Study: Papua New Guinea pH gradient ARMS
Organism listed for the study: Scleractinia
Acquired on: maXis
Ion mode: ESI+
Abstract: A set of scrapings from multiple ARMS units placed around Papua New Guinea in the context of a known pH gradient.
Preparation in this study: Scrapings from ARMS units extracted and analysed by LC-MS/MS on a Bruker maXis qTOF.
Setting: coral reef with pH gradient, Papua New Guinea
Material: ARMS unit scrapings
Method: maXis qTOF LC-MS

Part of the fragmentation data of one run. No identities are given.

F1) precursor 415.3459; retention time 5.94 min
strong (>30%): 115.0859 116.0671 133.0961
medium (5-30%): 105.0716 107.9635 113.0702 114.0564 116.0930 129.9929 141.0653 158.0867 177.9070 181.9836 192.1797 202.1244 215.1392 221.1088 221.8315 221.9590 239.8899 247.2417 250.1133 263.1038 264.2737 265.1059 305.1426 331.1396 333.3198 334.2979 358.1654 361.3287 382.3302 398.1896 398.3151 399.3024 413.2337

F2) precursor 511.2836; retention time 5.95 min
strong (>30%): 511.2877
medium (5-30%): 104.1008 165.0634 185.0409 198.0957 229.0900 232.1485 234.1542 263.1601 277.2013 280.1692 289.2381 298.1691 306.0193 309.1957 311.1656 313.1628 330.9694 340.2042 344.1396 354.8660 358.2256 366.2216 375.1918 381.1442 398.2373 411.2617 421.6753 423.9752 431.2141 435.0081 447.2384 478.4038 490.3879 505.6078 509.2570

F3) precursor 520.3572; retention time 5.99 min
strong (>30%): 100.1152 107.0906 147.1113 153.0478 159.0691 161.1315 163.0165 179.0343 184.0673 186.0764 217.1111 236.1378 252.9287 300.9124 309.1676 326.9338 332.2051 346.3064 361.1470 361.2605 383.1772 385.9421 411.2657 432.1940 437.2232 440.2580 446.1699 446.9017 455.3304 459.3268 462.2575 475.4091 478.0990 483.2959 503.2832 517.2917

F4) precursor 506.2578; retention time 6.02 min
strong (>30%): 95.0904 151.0945 159.1472 173.0773 176.9132 179.1038 183.1159 184.0724 236.0006 236.9095 237.1393 249.0792 255.1146 283.9019 295.8045 307.2046 311.1169 323.2490 342.2008 343.2250 359.1534 361.2232 365.1440 377.1957 389.1555 397.3090 401.7884 404.9981 417.1701 420.8303 423.3080 433.2877 438.8776 440.2712 443.1615 504.3561

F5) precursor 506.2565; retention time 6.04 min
strong (>30%): 506.2640
medium (5-30%): 111.0080 115.0534 149.1343 150.0639 153.1194 167.0511 173.1271 174.1026 184.0694 217.0968 217.9422 220.9375 223.0963 224.9133 249.1452 266.8687 285.2179 292.8851 307.1871 312.9097 316.1676 316.1959 345.2374 346.9480 388.2451 390.8612 391.1839 399.1279 407.1638 414.8946 423.2056 438.3315 469.2075 503.3018 504.2980

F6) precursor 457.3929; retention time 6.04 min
strong (>30%): 116.0695 158.0807 380.3147 398.3227 457.3997
medium (5-30%): 97.0625 99.0469 107.9678 109.0998 112.0726 122.1067 144.1431 159.0752 168.9290 175.1414 183.0970 206.9347 209.0817 231.1008 247.1293 265.2488 282.2879 283.2751 300.2883 335.1868 337.1118 347.2298 353.1813 367.1748 378.1820 381.3179 391.1563 391.2430 409.1823 417.2284 417.2695

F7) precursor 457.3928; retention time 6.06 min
strong (>30%): 116.0708 380.3172 398.3250 457.3989
medium (5-30%): 99.0428 112.0840 117.0707 130.1200 131.1185 142.9959 160.9218 163.1461 180.1544 188.9105 232.9132 247.2384 251.1246 257.1463 266.2476 280.2480 283.1709 297.9506 328.9593 336.3221 352.3248 363.3174 364.6843 381.3174 391.1480 399.3291 400.3528 401.7598 409.1695 418.1800 421.3400 421.7364

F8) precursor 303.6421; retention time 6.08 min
strong (>30%): 91.0528 104.1078 105.0822 109.9702 112.9952 118.9232 119.0817 121.0991 125.0020 127.1091 133.0970 140.8501 155.1104 159.0840 167.0404 181.0227 182.0639 183.0696 184.0743 189.0909 189.1156 212.2333 216.9174 222.0358 237.1602 238.9624 240.0946 241.1026 244.0193 244.8968 267.1086 286.9508 288.1562 292.9014 296.0528 297.1333

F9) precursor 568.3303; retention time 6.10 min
strong (>30%): 104.1066 105.1102 184.0714 507.2466
medium (5-30%): 107.9695 123.1178 146.9807 185.0710 186.0137 194.9982 198.9646 205.0830 226.9530 234.1172 258.1143 291.1802 313.1340 316.9172 351.2081 358.8919 362.9375 395.1011 398.2245 419.8618 431.2587 432.1523 437.2224 463.0743 463.1643 463.2199 465.1710 470.1894 479.2782 501.2707 550.3182 566.3435

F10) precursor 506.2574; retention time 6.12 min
strong (>30%): 506.2648
medium (5-30%): 133.1015 155.0508 184.0683 211.0974 219.0917 220.9427 225.9674 234.1568 250.9381 252.8839 255.1646 262.9258 273.9728 284.9818 288.9209 297.2292 333.1774 349.2825 351.1335 355.1915 357.0017 359.1597 367.8870 368.2268 391.2062 420.1065 432.0236 438.2884 439.2597 463.2628 469.2103 470.2702 474.1290 474.2590 491.2202

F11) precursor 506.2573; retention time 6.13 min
strong (>30%): 506.2629
medium (5-30%): 184.0727 235.0959 354.8993 375.1451 446.8760 448.2612
weak (<5%): 125.1289 149.0972 161.0580 167.1433 177.0875 217.1549 235.1600 236.9151 288.0341 293.1637 302.8762 303.9162 319.2139 349.1117 350.9138 367.1510 379.2578 385.2266 406.2557 406.3319 421.2373 437.1895 437.2352 451.1987 463.2418 470.2794 478.2596 488.2565 493.1943

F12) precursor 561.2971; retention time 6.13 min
strong (>30%): 104.1108 142.9363 150.1269 179.9647 185.0488 189.0690 191.1683 204.8951 220.9335 221.9290 232.9313 240.0931 264.1602 267.0599 268.0625 269.9035 298.9268 316.7085 324.9034 335.1823 348.9146 349.1935 376.1827 379.1570 397.8635 399.2502 411.1442 447.1284 447.2426 491.0397 504.1001 505.1731 505.3073 516.2551 522.7372 559.3353

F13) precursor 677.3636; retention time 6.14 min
strong (>30%): 677.3665
medium (5-30%): 136.0846 175.9558 211.1438 223.1314 226.9589 253.1374 262.9195 273.2291 287.1464 319.3028 322.9048 327.2358 330.9183 336.9409 343.9731 359.2090 391.1750 399.2184 440.8675 453.8956 467.8580 468.2153 476.1206 477.1112 497.9963 508.2284 512.3060 513.1938 526.3062 531.2487 542.9733 547.1737 587.8122 606.9477 675.3007

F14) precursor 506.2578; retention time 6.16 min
strong (>30%): 105.0656 107.0804 122.0692 129.0530 158.9638 161.0533 173.0746 177.0374 184.0730 185.1601 220.9343 239.1200 243.1376 261.1448 269.0414 281.1886 290.9534 300.9117 303.1643 304.0173 321.0269 321.2373 331.1470 333.1964 351.2090 357.8605 369.2405 392.2847 393.1621 447.3228 458.7174 463.3282 481.2159 487.3513 490.3175 503.1719

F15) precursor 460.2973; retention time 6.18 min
strong (>30%): 98.0963 111.0812 121.0663 129.1117 143.0816 153.0502 162.9453 163.0241 210.1474 215.0953 215.1770 228.1635 236.1482 237.1542 240.8988 256.1069 266.8259 289.1446 291.1603 291.1908 306.8727 306.8971 312.1597 317.1799 319.1714 320.2177 346.9844 365.1937 406.3081 411.1888 421.2337 424.3126 443.3092 443.3409 445.2748 458.3802

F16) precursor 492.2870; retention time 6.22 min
strong (>30%): 372.2468 432.2746 492.2886
medium (5-30%): 91.0547 104.1084 118.0839 121.1024 133.1016 135.0015 135.1179 149.1288 179.0714 184.0688 189.0827 219.2110 233.1864 237.2272 256.2373 268.1277 273.1844 281.1114 283.2714 284.1192 289.1566 292.2002 296.9344 306.2732 308.1569 311.2553 323.1373 341.0486 365.1479 372.8627 373.2581 393.2260 433.2812

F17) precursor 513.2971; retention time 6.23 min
strong (>30%): 513.3033
medium (5-30%): 159.1141 180.1142 188.9158 197.0408 200.0780 206.9228 226.9530 234.0961 240.0685 244.9062 253.9931 266.8875 274.9226 293.8900 313.0604 333.0797 338.9642 343.2353 368.2654 376.1320 379.2152 391.1751 423.1146 429.2899 443.2568 445.1024 448.2444 451.2791 453.1921 457.2771 476.3074 493.3711 494.2866 497.2601 511.3245

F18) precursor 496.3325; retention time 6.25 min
strong (>30%): 104.1080 184.0721
medium (5-30%): 58.0366 105.1083 120.0960 143.0506 150.0954 160.9900 164.0421 185.0703 186.0780 191.1024 192.1162 224.9159 236.1557 256.0974 257.1942 258.1153 278.2161 298.9374 313.2719 329.2443 330.2384 338.8582 342.0125 379.1689 413.3068 414.3146 423.2172 441.3778 454.7742 470.9025 478.3153 479.3388 494.3647 496.3353

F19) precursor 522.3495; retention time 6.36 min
strong (>30%): 104.1071 184.0728 236.1462
medium (5-30%): 99.0427 105.1069 117.0728 118.0654 124.9992 125.1245 126.0545 135.1206 169.1020 185.0702 186.0709 186.9324 197.0856 219.1332 258.0912 271.1933 307.1620 324.2080 336.8898 339.2780 373.1588 377.2760 396.2266 401.3009 408.1112 417.2852 433.2903 435.0740 441.3524 446.2537 459.3905 485.3015 505.3120

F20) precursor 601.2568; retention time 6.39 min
strong (>30%): 601.2634
medium (5-30%): 109.0956 123.0894 143.0865 158.9588 184.1243 227.1453 232.9195 248.1470 253.1189 262.1783 262.9200 270.9807 285.1639 289.1909 300.1846 307.1729 337.1022 344.9451 350.8883 363.2532 365.1789 366.8809 369.2214 379.2933 384.2708 396.2343 432.8766 493.2880 515.2255 519.2131 533.1367 539.2382 559.2233 561.3620 583.3055

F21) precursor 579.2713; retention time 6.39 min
strong (>30%): 341.0482 353.2643
medium (5-30%): 107.9677 115.0405 142.0694 177.0904 207.1293 230.9857 249.0023 249.1732 260.1584 288.9251 317.2015 321.1803 332.9712 335.2376 342.0643 343.1768 354.2690 359.0324 370.2241 373.1824 380.2319 382.8559 389.2651 398.8811 444.8722 445.2906 445.3270 462.2707 465.2666 465.3482 481.3018 534.3873 563.3915 577.4179

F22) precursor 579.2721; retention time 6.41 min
strong (>30%): 353.2641
medium (5-30%): 59.9441 107.0805 107.9658 115.0396 149.0223 181.1606 190.1356 212.9760 220.9389 221.1151 221.9445 230.9941 249.0033 288.9273 305.9119 324.0511 328.1735 330.2173 333.2041 341.0490 354.2697 354.3033 354.7017 395.2629 407.1559 420.8222 424.2956 460.3733 461.2851 467.2956 503.7799 540.2565 550.3829 562.2684 577.4903

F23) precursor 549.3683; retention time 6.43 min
strong (>30%): 151.9715 158.9638 194.9348 233.0320 233.1109 235.1604 236.1717 252.1256 257.1274 278.2130 291.1606 317.9215 331.2578 337.2113 344.1768 349.1235 349.2611 371.1667 375.2537 393.2585 394.2694 396.3255 420.8504 421.2575 422.2520 441.8843 444.1673 449.3456 459.1055 469.3797 476.3474 487.3702 488.3749 519.1633 531.3693 547.1608

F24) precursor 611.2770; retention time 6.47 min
strong (>30%): 611.2845
medium (5-30%): 107.9656 147.0751 200.1457 200.9584 226.2162 238.1576 269.1555 289.1670 342.1708 343.2245 369.8983 432.8646 436.8405 461.2397 502.8815 529.3657 538.2574 538.3093 539.2759 550.2819 551.2673 553.1447 565.2862 566.2890 567.2989 568.2982 569.2164 609.3630
weak (<5%): 307.1657 337.1093 369.1867 447.8404 479.2050 509.3827 549.3225

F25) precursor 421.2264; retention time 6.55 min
strong (>30%): 146.9816 221.0568 321.1387 421.2316
medium (5-30%): 148.9855 159.9991 164.9226 164.9916 203.0461 204.0528 223.0602 242.9201 247.0725 277.1154 287.1566 293.0480 295.1505 300.9295 304.8921 305.9390 318.8905 320.2461 322.1461 323.1446 324.2653 337.2004 349.1602 355.2182 371.1968 373.2165 379.2657 386.2430
weak (<5%): 141.0888 248.8808 282.2706 384.2508

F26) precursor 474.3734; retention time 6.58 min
strong (>30%): 236.1484 456.3658 474.3745
medium (5-30%): 95.0881 109.1036 116.9929 131.0818 133.0831 139.0724 144.1002 174.0836 200.1228 200.9457 207.0743 226.0780 237.1518 239.2363 253.0453 274.9157 282.9058 313.2677 333.2027 334.1698 360.2560 361.2711 362.2562 366.1902 407.1824 425.1675 431.2627 433.2488 449.9647 454.1623 456.4385 457.3759 472.2889

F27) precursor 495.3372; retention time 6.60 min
strong (>30%): 327.2292 409.2910 411.2827 493.2691
medium (5-30%): 104.1076 135.0744 158.9687 165.0505 166.9711 194.0964 197.1388 257.1527 275.2001 303.0809 328.2265 330.4011 331.1612 350.1689 359.1980 360.2361 362.2446 391.3092 393.2930 409.3306 409.4756 412.2920 426.2853 454.3583 455.2964 462.0393 477.2856 492.2650 492.3773 493.1859 493.2345 493.3273

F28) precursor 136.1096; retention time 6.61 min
strong (>30%): 121.0888 122.0881 136.1119
medium (5-30%): 103.0577 106.0625 120.0788 132.0819 134.0939

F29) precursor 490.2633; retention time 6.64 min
strong (>30%): 158.0743 159.0768 200.9492 239.2340 313.2747 366.1533 367.1364 405.8515 419.1847 445.2628 488.2530
medium (5-30%): 121.1037 133.9781 134.9936 176.1093 207.0348 216.9501 220.9403 236.1441 243.0601 247.0854 249.1262 252.9005 311.0640 313.9207 331.1000 333.0694 335.2595 365.1490 401.1734 406.2325 431.2723 436.2836 437.2527 454.2953 469.1383

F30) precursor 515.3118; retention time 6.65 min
strong (>30%): 89.0718 153.0480 161.0129 173.1034 226.9539 231.0916 231.9123 260.1200 261.1578 262.9362 277.1750 293.2052 297.2437 302.0046 316.1639 333.9889 347.2074 360.2100 362.1844 365.1219 369.1718 371.1553 382.1865 384.6650 385.2937 387.2416 404.7897 409.3190 436.2628 438.8481 453.2099 457.2226 470.1907 472.2039 473.2554 513.3365
